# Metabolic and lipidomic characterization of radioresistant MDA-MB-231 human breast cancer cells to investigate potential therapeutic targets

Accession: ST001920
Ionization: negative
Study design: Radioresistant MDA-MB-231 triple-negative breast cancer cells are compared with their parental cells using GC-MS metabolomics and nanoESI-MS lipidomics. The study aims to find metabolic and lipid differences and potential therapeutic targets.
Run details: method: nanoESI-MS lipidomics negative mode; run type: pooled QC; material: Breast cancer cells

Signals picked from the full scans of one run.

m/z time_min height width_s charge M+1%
626.2 0.14 2.6e3 7 - -
837.5 0.14 2.6e3 6 - -
612.9 0.14 4.4e3 6 - -
556.2 0.14 2.8e3 2 - -
844.4 0.14 2.6e3 4 - -
764.5 0.14 2.3e3 6 - -
1087.9 0.14 2.2e3 3 - -
589.8 0.15 3.7e3 9 - -
1039.8 0.15 2.8e3 9 - -
889.6 0.15 2.4e3 4 - -
634.1 0.15 2.4e3 5 - -
792.4 0.15 2.3e3 4 - -
639.6 0.15 2.2e3 6 - -
1085.4 0.15 2.2e3 5 - -
633.0 0.15 3.1e3 6 - -
750.6 0.15 3.0e3 5 - -
509.8 0.15 2.6e3 9 - -
1060.5 0.15 2.4e3 12 - -
589.1 0.15 4.4e3 8 - -
592.4 0.15 3.8e3 1 - -
1098.7 0.15 2.2e3 2 - -
567.2 0.15 4.3e3 7 - -
790.9 0.15 3.0e3 2 - -
1064.9 0.15 2.8e3 8 - -
556.3 0.15 2.5e3 4 - -
624.2 0.15 2.5e3 8 - -
622.3 0.15 2.6e3 1 - -
507.4 0.15 2.4e3 1 - -
884.5 0.15 2.2e3 4 - -
818.4 0.16 5.4e3 10 - -
578.1 0.16 5.3e3 7 - -
588.3 0.16 3.9e3 7 - -
618.1 0.16 3.6e3 4 - -
861.5 0.16 3.0e3 3 - -
1088.5 0.16 2.6e3 10 - -
716.6 0.16 2.4e3 4 - -
1013.5 0.16 2.3e3 5 - -
863.6 0.16 4.8e3 2 - -
719.6 0.16 3.7e3 5 1 39
593.0 0.16 3.1e3 3 - -
693.5 0.16 2.2e3 3 - -
638.3 0.16 2.2e3 7 - -
550.1 0.16 4.8e3 4 - -
591.7 0.16 3.3e3 4 - -
1064.7 0.16 3.1e3 10 - -
744.6 0.16 3.0e3 6 - -
766.5 0.16 2.9e3 5 - -
774.2 0.16 2.7e3 2 - -
783.5 0.16 2.6e3 4 - -
820.5 0.16 2.5e3 5 1 77
773.5 0.16 2.4e3 9 - -
1030.4 0.16 2.3e3 3 - -
635.1 0.16 2.3e3 6 - -
1060.8 0.16 2.2e3 13 - -
508.8 0.16 3.9e3 2 - -
641.1 0.16 2.7e3 6 - -
575.7 0.16 2.6e3 1 - -
1070.0 0.16 2.3e3 1 - -
567.7 0.17 3.7e3 1 - -
1066.5 0.17 3.2e3 17 - -
540.1 0.17 3.1e3 5 - -
838.4 0.17 2.4e3 4 1 63
1087.5 0.17 2.2e3 4 - -
816.3 0.17 2.2e3 3 - -
577.6 0.17 4.1e3 2 - -
590.3 0.17 4.0e3 4 - -
721.6 0.17 2.7e3 7 - -
618.3 0.17 2.5e3 2 - -
509.1 0.17 5.4e3 9 - -
580.9 0.17 3.4e3 9 - -
833.9 0.17 3.0e3 1 - -
722.6 0.17 2.9e3 7 - -
818.0 0.17 2.6e3 3 - -
777.5 0.17 2.3e3 9 - -
889.5 0.17 2.2e3 4 - -
845.4 0.17 2.2e3 3 - -
606.9 0.17 5.1e3 10 - -
834.4 0.17 3.3e3 11 - -
549.3 0.17 3.2e3 10 - -
608.2 0.18 5.1e3 3 - -
597.4 0.18 3.5e3 3 - -
579.2 0.18 3.1e3 6 - -
1065.0 0.18 2.8e3 1 - -
569.2 0.18 2.6e3 3 - -
721.6 0.18 2.5e3 5 - -
1037.5 0.18 2.4e3 6 - -
611.6 0.18 4.2e3 1 - -
819.4 0.18 3.9e3 3 - -
805.4 0.18 3.3e3 2 - -
1041.5 0.18 2.2e3 7 - -
612.4 0.18 5.8e3 5 - -
598.1 0.18 3.0e3 10 - -
581.7 0.18 2.6e3 1 - -
605.1 0.18 2.6e3 2 - -
812.5 0.18 2.6e3 5 1 53
759.5 0.18 5.7e3 6 - -
784.8 0.18 4.6e3 4 - -
552.4 0.18 3.2e3 1 - -
601.0 0.18 2.5e3 1 - -
539.2 0.18 5.3e3 6 - -
587.9 0.18 5.2e3 7 - -
1014.5 0.18 3.3e3 3 1 52
540.2 0.18 3.2e3 9 - -
642.0 0.18 2.9e3 5 - -
1038.0 0.18 2.2e3 8 - -
887.8 0.19 5.6e3 2 1 58
508.5 0.19 3.2e3 4 - -
776.6 0.19 3.1e3 7 - -
569.2 0.19 2.9e3 10 - -
615.0 0.19 2.8e3 4 - -
1060.7 0.19 2.7e3 4 - -
835.6 0.19 4.5e3 6 - -
864.7 0.19 3.2e3 7 - -
539.7 0.19 2.8e3 3 - -
774.5 0.19 2.5e3 2 - -
1063.1 0.19 2.4e3 4 - -
641.4 0.19 2.3e3 6 - -
762.8 0.19 2.3e3 2 - -
861.5 0.19 3.4e3 7 - -
1064.3 0.19 2.8e3 2 - -
883.7 0.19 2.5e3 2 - -
596.2 0.19 5.8e3 7 - -
748.6 0.19 5.6e3 4 1 53
509.0 0.19 5.0e3 5 - -
1040.4 0.19 3.6e3 8 - -
775.5 0.19 3.3e3 4 - -
820.4 0.19 2.7e3 5 - -
641.1 0.19 2.5e3 3 - -
888.3 0.19 2.2e3 1 - -
818.4 0.20 5.1e3 11 - -
558.4 0.20 3.8e3 1 - -
639.9 0.20 2.9e3 6 - -
1062.4 0.20 2.8e3 2 - -
861.9 0.20 2.8e3 1 - -
764.5 0.20 2.2e3 6 - -
588.9 0.20 3.5e3 14 - -
1062.3 0.20 2.9e3 16 - -
832.3 0.20 2.8e3 9 - -
883.6 0.20 2.7e3 7 - -
630.4 0.20 2.7e3 11 - -
1038.7 0.20 2.4e3 15 - -
611.2 0.20 5.5e3 6 - -
559.7 0.20 4.2e3 8 - -
550.2 0.20 3.9e3 6 - -
888.6 0.20 3.4e3 4 - -
591.6 0.20 3.1e3 6 - -
593.1 0.20 3.1e3 1 - -
844.4 0.20 3.0e3 6 - -
533.1 0.20 2.9e3 17 - -
804.4 0.20 2.6e3 11 - -
774.1 0.20 2.4e3 4 - -
642.0 0.20 2.3e3 9 - -
568.1 0.20 5.5e3 5 - -
583.5 0.20 5.3e3 2 - -
582.2 0.20 4.8e3 8 - -
762.3 0.20 3.6e3 10 - -
718.8 0.20 3.4e3 2 - -
626.1 0.20 2.6e3 16 - -
599.6 0.20 2.5e3 5 - -
837.5 0.20 2.3e3 7 - -
1012.6 0.20 2.2e3 2 - -
1086.3 0.20 2.2e3 2 - -
633.1 0.20 3.1e3 8 - -
613.8 0.20 3.1e3 1 - -
805.3 0.20 2.9e3 2 - -
484.1 0.20 2.6e3 12 - -
636.0 0.20 2.4e3 7 - -
534.3 0.21 4.8e3 3 - -
567.0 0.21 4.5e3 7 - -
816.4 0.21 3.1e3 7 - -
774.5 0.21 2.9e3 3 - -
750.5 0.21 2.7e3 3 - -
510.2 0.21 3.8e3 6 - -
810.4 0.21 3.3e3 8 - -
844.4 0.21 2.3e3 10 - -
886.6 0.21 5.4e3 5 - -
836.5 0.21 4.1e3 5 - -
1066.0 0.21 2.3e3 3 - -
511.1 0.21 5.1e3 8 1 47
863.2 0.21 3.0e3 1 - -
722.5 0.21 2.8e3 5 - -
569.4 0.21 2.6e3 4 - -
1012.6 0.21 2.5e3 1 - -
1089.2 0.21 2.5e3 2 - -
732.4 0.21 2.2e3 2 - -
596.2 0.21 5.5e3 8 - -
632.7 0.21 3.6e3 4 - -
613.4 0.21 3.4e3 1 - -
600.2 0.21 3.3e3 8 - -
774.5 0.21 2.9e3 8 - -
749.6 0.21 2.6e3 5 - -
556.3 0.21 2.3e3 5 - -
761.2 0.22 6.0e3 11 - -
609.9 0.22 5.6e3 8 - -
718.5 0.22 5.5e3 7 - -
632.1 0.22 3.3e3 4 - -
615.0 0.22 2.8e3 2 - -
758.2 0.22 4.3e3 5 - -
784.2 0.22 3.6e3 3 - -
510.1 0.22 3.3e3 10 - -
